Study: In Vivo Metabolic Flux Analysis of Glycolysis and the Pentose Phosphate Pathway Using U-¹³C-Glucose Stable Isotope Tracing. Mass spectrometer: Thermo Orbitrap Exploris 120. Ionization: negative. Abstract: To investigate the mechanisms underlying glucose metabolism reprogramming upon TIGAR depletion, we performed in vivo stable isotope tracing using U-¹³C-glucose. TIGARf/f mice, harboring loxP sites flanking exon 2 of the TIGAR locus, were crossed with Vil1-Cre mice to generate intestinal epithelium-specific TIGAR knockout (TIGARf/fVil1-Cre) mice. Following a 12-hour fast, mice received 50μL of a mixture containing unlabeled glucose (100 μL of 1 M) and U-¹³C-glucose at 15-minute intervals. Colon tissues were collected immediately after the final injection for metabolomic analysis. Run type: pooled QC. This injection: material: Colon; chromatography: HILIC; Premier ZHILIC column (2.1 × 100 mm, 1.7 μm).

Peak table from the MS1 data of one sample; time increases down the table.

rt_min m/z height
2.82 165.8373 3.6e5
2.82 382.9229 2.9e5
2.82 155.9520 2.3e5
2.82 346.9893 2.1e5
2.82 176.9502 1.8e5
2.82 93.0206 1.3e6
2.82 270.9754 5.5e5
2.82 261.0466 5.2e5
2.82 84.9907 5.1e5
2.82 217.0119 4.7e5
2.82 160.0377 4.3e5
2.82 173.9625 3.4e5
2.82 236.9774 3.3e5
2.82 96.0203 3.0e5
2.82 80.0016 3.0e5
2.82 146.0347 2.8e5
2.82 309.1190 2.6e5
2.82 119.0237 2.6e5
2.82 192.9981 2.2e5
2.82 183.9157 1.8e5
2.83 326.0053 4.3e5
2.83 345.0954 3.9e5
2.83 100.9543 2.6e5
2.83 145.9420 2.4e5
2.84 226.9964 7.1e5
2.84 121.0156 2.4e5
2.84 385.1351 2.1e5
2.84 217.0345 2.0e5
2.84 258.0563 1.8e5
2.85 247.0136 3.7e5
2.85 119.0348 2.9e5
2.85 171.0149 6.5e5
2.85 112.0516 4.4e5
2.85 220.0826 2.7e5
2.85 171.0274 2.6e5
2.86 142.9986 1.2e6
2.86 205.9631 9.4e5
2.86 247.0459 9.0e5
2.86 310.1143 6.9e5
2.86 171.9469 5.1e5
2.86 204.9652 4.0e5
2.86 231.0360 2.3e5
2.86 206.9607 1.8e5
2.87 698.3719 2.2e5
2.88 223.0394 7.5e5
2.89 269.0878 3.1e5
2.89 668.3609 3.0e5
2.89 312.1300 1.2e6
2.90 399.1507 9.2e5
2.90 179.0561 7.7e5
2.90 157.0618 7.3e5
2.90 113.0721 4.1e5
2.90 119.0350 3.9e5
2.90 241.0466 3.7e5
2.90 74.0247 3.4e5
2.90 184.0728 3.1e5
2.90 145.0506 2.3e5
2.90 320.1158 1.8e5
2.90 114.0560 1.8e5
2.91 90.0277 1.2e6
2.91 277.0736 1.8e5
2.92 258.0749 1.1e6
2.92 345.0957 5.5e5
2.92 209.0667 5.2e5
2.92 101.0244 4.6e5
2.92 245.0434 3.0e5
2.92 347.0925 2.1e5
2.92 117.9286 1.9e5
2.92 215.0328 4.8e5
2.92 256.0593 4.1e5
2.92 99.0088 4.1e5
2.93 309.1125 9.2e5
2.93 282.0289 7.1e5
2.93 145.0268 3.0e5
2.93 160.0377 2.7e5
2.93 161.0218 2.4e5
2.93 133.0268 2.0e5
2.93 118.0160 1.8e5
2.95 402.1173 8.1e5
2.95 429.1363 5.0e5
2.95 181.9187 1.8e5
2.95 117.9287 4.1e5
2.95 456.1724 1.8e5
2.95 114.9341 1.8e5
2.96 73.0295 9.2e5
2.99 170.8333 1.2e6
2.99 112.0516 4.0e5
2.99 167.8344 1.8e5
2.99 194.9058 1.0e6
2.99 168.8363 7.6e5
2.99 172.8303 6.9e5
2.99 116.0354 2.5e5
3.00 160.0615 4.7e5
3.00 182.0129 4.3e5
3.00 235.0394 3.5e5
3.00 74.0247 2.3e5
3.00 159.9391 1.8e5
3.01 268.8554 3.6e5
3.01 160.9354 3.1e5
3.01 270.8523 2.8e5
